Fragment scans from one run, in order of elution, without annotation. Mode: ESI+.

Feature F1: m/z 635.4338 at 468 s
m/e                 relative abundance
59.0500             3
131.1070            3
163.0728            9
177.0884            100
179.1039            16
193.1198            28
207.0992            43
209.1153            3
223.1305            69
239.1252            13
251.1239            3
253.1408            48
255.1560            3
269.1343            2
269.1723            5
283.1516            4
285.1671            4
295.1878            13
299.1819            5
325.1979            7
341.2300            3
369.2226            2
371.2403            6
545.3430            11
549.3029            6

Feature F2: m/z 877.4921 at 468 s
m/e                 relative abundance
98.0281             2
184.0737            6
189.9832            3
205.8439            3
283.0190            4
349.2001            7
385.1832            4
465.2070            5
536.8399            3
551.2783            5
567.2798            15
663.3359            4
749.4154            6
791.4188            100
831.4548            6
859.4789            7
877.4910            34

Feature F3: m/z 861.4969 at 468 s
m/e                 relative abundance
184.0733            4
207.9836            1
349.1976            6
535.2863            10
551.2837            7
567.2769            12
569.0862            2
691.4049            4
747.5765            3
771.4520            14
775.4204            4
798.1528            2
861.4967            100

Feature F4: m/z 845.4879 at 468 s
m/e                 relative abundance
60.0451             2
81.0707             1
184.0735            1
193.1228            1
251.1237            1
261.2248            1
262.2527            1
280.2632            1
281.2672            1
298.2763            1
325.1982            4
469.2042            6
539.4981            1
543.2780            20
647.6219            1
665.6277            4
683.6373            2
697.3411            1
771.4139            11
845.4871            100

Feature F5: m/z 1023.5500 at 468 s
m/e                 relative abundance
122.1291            2
627.2632            6
670.4213            3
697.3394            8
713.3363            16
769.3651            3
895.4659            41
897.4354            3
925.4762            3
937.4763            100
942.9557            3
952.7350            2
977.5206            4
1005.5381           11
1023.5449           60

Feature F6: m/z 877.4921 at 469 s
m/e                 relative abundance
164.9046            4
177.0887            5
184.0733            10
282.2528            4
349.1988            6
567.2787            9
635.4441            5
733.4145            13
747.5917            6
749.4089            15
779.4166            7
791.4188            100
859.4733            7
877.4896            55

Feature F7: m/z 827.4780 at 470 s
m/e                 relative abundance
81.0706             1
127.9013            1
184.0734            6
185.0777            1
193.1230            2
211.1335            1
238.2869            1
285.1693            1
307.1882            3
381.2625            5
413.1759            1
469.2048            15
519.2925            2
532.3006            1
543.7805            1
549.2674            1
578.1661            1
585.2863            1
599.3408            13
657.3436            2
665.4313            2
827.4777            100

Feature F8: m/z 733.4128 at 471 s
m/e                 relative abundance
83.0618             6
137.0598            10
151.0762            8
184.0734            16
203.1066            18
204.1102            9
221.1174            19
241.9685            8
291.1946            9
439.1932            10
535.2872            10
647.3740            14
721.8597            7
733.4211            100

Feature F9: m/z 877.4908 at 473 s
m/e                 relative abundance
69.0673             3
82.9203             3
93.0706             3
177.1516            3
179.0319            3
184.0741            5
250.7588            3
439.1947            7
452.3526            4
535.2913            4
549.4698            4
551.2835            22
623.2974            3
634.4573            3
636.2603            4
670.4335            5
679.3645            5
694.9844            3
707.4023            4
746.3650            4
749.4083            100
759.4272            5
791.4171            32
859.4775            7
877.4955            72

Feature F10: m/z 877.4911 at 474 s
m/e                 relative abundance
184.0731            8
202.0233            7
220.1539            7
439.1995            11
453.2140            6
458.3620            6
506.2150            8
551.2821            23
567.2803            10
650.6151            7
707.3848            11
749.4075            100
791.4217            60
877.5009            84

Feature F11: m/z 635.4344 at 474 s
m/e                 relative abundance
131.1068            4
163.0729            23
177.0885            97
179.1040            33
193.1199            33
207.0991            41
209.1148            13
223.1303            100
239.1249            25
251.1256            5
253.1408            52
255.1569            11
267.1564            3
269.1358            5
269.1718            5
285.1673            6
293.1729            3
297.1682            4
307.1874            4
325.1991            5
339.2141            6
355.2105            2
357.2254            3
369.2253            6
371.2442            2
419.2613            3
498.9321            2
512.9492            5

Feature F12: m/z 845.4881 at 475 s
m/e                 relative abundance
60.0450             2
67.0599             1
101.8836            1
105.9908            1
110.1063            1
124.0584            1
129.9604            1
170.8118            1
171.1475            1
177.0885            1
184.0734            2
207.0999            1
245.1662            1
251.1243            1
262.2538            1
280.2635            2
281.2661            1
298.2737            1
325.1988            5
399.9845            1
440.7200            1
469.2041            6
543.2783            18
647.6156            1
665.6271            5
683.6375            1
697.3425            3
771.4139            16
845.4874            100

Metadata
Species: Quercus rubra
Acquired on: Orbitrap Fusion
Material: leaf
Setting: botanical garden, adult live plants
Study: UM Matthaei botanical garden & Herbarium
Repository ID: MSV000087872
